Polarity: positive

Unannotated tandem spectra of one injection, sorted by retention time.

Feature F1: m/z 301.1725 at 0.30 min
No.|Mass|int (%)
1|76.0759|7
2|80.9480|53
3|82.9449|10
4|96.9219|6
5|113.0212|5
6|132.9875|15
7|135.0027|8
8|140.0683|6
9|143.0315|70
10|162.0504|8
11|164.9205|5
12|173.0420|3
13|180.0632|3
14|182.0789|100
15|184.1698|6
16|185.9598|25
17|191.0403|14
18|284.1100|6

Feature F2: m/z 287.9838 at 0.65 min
No.|Mass|int (%)
1|56.9653|10
2|68.9092|4
3|84.9596|5
4|90.9767|24
5|113.9633|7
6|126.0219|6
7|151.9143|5
8|162.9341|5
9|164.9859|56
10|167.0018|19
11|182.9965|100
12|185.0126|58
13|201.0063|8
14|203.0228|8
15|220.9347|8
16|237.9084|11
17|264.9686|30

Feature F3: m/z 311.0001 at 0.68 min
No.|Mass|int (%)
1|56.9653|13
2|79.9796|3
3|126.0221|3
4|164.9862|49
5|165.0543|6
6|167.0019|7
7|173.0613|3
8|182.9964|100
9|185.0120|51
10|201.0068|7
11|202.0856|3
12|203.0221|5
13|206.0126|6
14|227.0245|5
15|264.9692|27
16|288.9268|6
17|288.9684|51
18|306.9793|29

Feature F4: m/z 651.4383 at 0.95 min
No.|Mass|int (%)
1|72.0988|4
2|188.0702|10
3|217.0644|6
4|219.1921|5
5|261.0547|100
6|279.0648|29
7|402.1138|8
8|430.1041|8
9|447.1342|69
10|448.1356|5
11|481.8143|5
12|621.5424|5
13|624.7706|5

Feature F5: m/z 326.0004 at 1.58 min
No.|Mass|int (%)
1|134.0479|10
2|205.0177|27
3|223.0279|100
4|241.0386|50
5|247.1188|63
6|274.9070|19
7|302.9842|51
8|320.9955|30
9|321.0328|5

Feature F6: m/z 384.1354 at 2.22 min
No.|Mass|int (%)
1|79.9874|2
2|137.0231|2
3|181.0902|2
4|184.1322|3
5|191.0488|19
6|192.0568|39
7|212.1045|11
8|281.0715|5
9|297.0339|5
10|297.0663|100
11|298.0681|5
12|310.0969|11
13|325.1200|4
14|340.1463|4
15|384.1358|9

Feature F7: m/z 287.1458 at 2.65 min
No.|Mass|int (%)
1|80.0478|4
2|83.9832|5
3|115.0858|5
4|118.1073|5
5|174.0759|5
6|205.0157|5
7|223.0281|37
8|228.9974|24
9|240.9088|10
10|241.0384|40
11|246.0198|22
12|259.0496|19
13|262.0274|5
14|287.1462|100

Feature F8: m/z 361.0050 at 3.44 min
No.|Mass|int (%)
1|56.0504|4
2|83.9068|5
3|154.0535|5
4|163.0751|7
5|193.0370|6
6|213.0072|27
7|227.0232|10
8|231.0179|6
9|265.0830|100
10|281.0797|5
11|299.0582|88
12|300.0614|6
13|315.0547|8
14|317.0685|57
15|333.0643|8
16|361.0039|52

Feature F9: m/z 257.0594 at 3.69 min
No.|Mass|int (%)
1|56.9653|8
2|84.9598|3
3|89.0596|2
4|119.0491|6
5|140.0682|29
6|175.0069|2
7|176.9387|2
8|193.0170|8
9|204.9326|2
10|211.0278|100
11|212.0310|4
12|229.0384|52
13|230.0415|3
14|232.9277|3
15|234.0446|4
16|235.0080|2
17|250.9378|1
18|252.0551|2

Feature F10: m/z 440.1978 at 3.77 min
No.|Mass|int (%)
1|177.0555|2
2|191.0485|10
3|192.0565|41
4|268.1661|5
5|310.6795|1
6|337.1336|12
7|353.1297|100
8|354.1331|12
9|366.1612|23
10|367.1644|2
11|377.0778|1
12|380.1797|2
13|381.1841|2
14|396.2071|5
15|440.1974|14

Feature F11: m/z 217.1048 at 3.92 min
No.|Mass|int (%)
1|61.0341|3
2|80.9479|4
3|83.0493|16
4|87.1020|3
5|157.0263|19
6|176.9721|17
7|194.9432|7
8|194.9827|4
9|199.0572|3
10|199.9975|3
11|217.1049|100

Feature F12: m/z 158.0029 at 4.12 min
No.|Mass|int (%)
1|55.9349|26
2|56.9652|10
3|72.9372|5
4|78.9974|4
5|83.0856|3
6|88.9686|5
7|90.9477|5
8|97.0076|38
9|102.0913|7
10|106.9920|34
11|107.9503|5
12|115.9641|4
13|125.0025|100
14|125.9610|9
15|128.9508|26
16|135.9453|12
17|146.9615|25
18|153.9560|15

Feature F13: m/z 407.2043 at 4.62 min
No.|Mass|int (%)
1|90.9767|4
2|102.0437|2
3|118.1120|2
4|132.0768|33
5|213.1633|3
6|221.1174|6
7|243.1372|4
8|335.2351|5
9|351.1431|3
10|353.2486|15
11|407.2035|100

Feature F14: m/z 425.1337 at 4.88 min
No.|Mass|int (%)
1|90.9766|100
2|140.0681|57
3|220.9352|62
4|245.0796|8
5|288.9215|37
6|306.3000|8
7|353.2472|38
8|354.2503|10
9|371.2580|10
10|408.0798|8

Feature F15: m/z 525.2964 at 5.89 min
No.|Mass|int (%)
1|55.9183|2
2|62.0604|4
3|104.1070|6
4|152.9391|2
5|156.9470|2
6|184.0739|10
7|301.1190|6
8|339.7323|3
9|385.2721|5
10|406.2209|3
11|485.1462|100
12|525.2963|43

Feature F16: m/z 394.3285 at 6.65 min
No.|Mass|int (%)
1|88.0100|2
2|132.0771|4
3|184.0746|3
4|237.8189|3
5|394.3290|100

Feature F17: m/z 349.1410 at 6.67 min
No.|Mass|int (%)
1|60.0561|29
2|82.9453|17
3|90.9767|11
4|113.0025|8
5|179.1436|11
6|300.8282|7
7|324.9190|8
8|349.1400|100

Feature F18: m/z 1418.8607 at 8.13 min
No.|Mass|int (%)
1|71.1033|3
2|86.0965|42
3|94.0408|4
4|94.8784|3
5|123.1165|4
6|146.9817|72
7|184.0735|100
8|285.1581|5
9|599.5063|5
10|782.5698|5
11|1118.1376|4

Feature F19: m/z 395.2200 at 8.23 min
No.|Mass|int (%)
1|116.9719|41
2|116.9846|22
3|131.0004|20
4|145.0158|24
5|158.9953|27
6|173.0108|66
7|174.9897|70
8|177.0056|51
9|185.0107|18
10|187.0261|25
11|189.0056|94
12|191.0215|25
13|203.0211|28
14|209.0838|24
15|313.1656|37
16|331.1769|100
17|349.1881|80
18|367.1990|29

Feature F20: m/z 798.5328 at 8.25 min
No.|Mass|int (%)
1|60.0814|1
2|71.0732|1
3|81.0702|1
4|86.0965|27
5|87.0998|1
6|104.1069|1
7|124.9999|5
8|146.9820|7
9|162.9558|14
10|184.0734|100
11|185.0767|8

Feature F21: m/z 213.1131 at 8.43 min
No.|Mass|int (%)
1|88.0756|27
2|114.0749|3
3|129.0484|4
4|149.9402|4
5|153.8576|3
6|213.1131|100

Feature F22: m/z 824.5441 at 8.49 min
No.|Mass|int (%)
1|57.0704|1
2|60.0811|1
3|71.0732|1
4|79.0546|1
5|81.0700|1
6|86.0965|27
7|87.0997|1
8|95.0860|1
9|104.1069|2
10|124.9998|4
11|146.9818|17
12|162.9557|5
13|184.0733|100
14|185.0764|4

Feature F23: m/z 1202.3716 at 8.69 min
No.|Mass|int (%)
1|56.9291|2
2|71.0732|3
3|81.0699|4
4|86.0965|46
5|87.0998|3
6|95.0850|3
7|124.9996|3
8|146.9818|69
9|184.0735|100
10|526.1886|3
11|626.5319|3
12|717.9891|3

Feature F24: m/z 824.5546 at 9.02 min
No.|Mass|int (%)
1|74.0771|2
2|86.0965|24
3|87.0991|2
4|102.9846|2
5|125.0000|4
6|146.9820|8
7|155.1791|2
8|162.9559|11
9|184.0733|100
10|185.0759|3
11|194.9275|2
12|408.3711|2
13|714.5493|3

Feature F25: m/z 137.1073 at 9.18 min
No.|Mass|int (%)
1|106.8871|5
2|137.1072|100
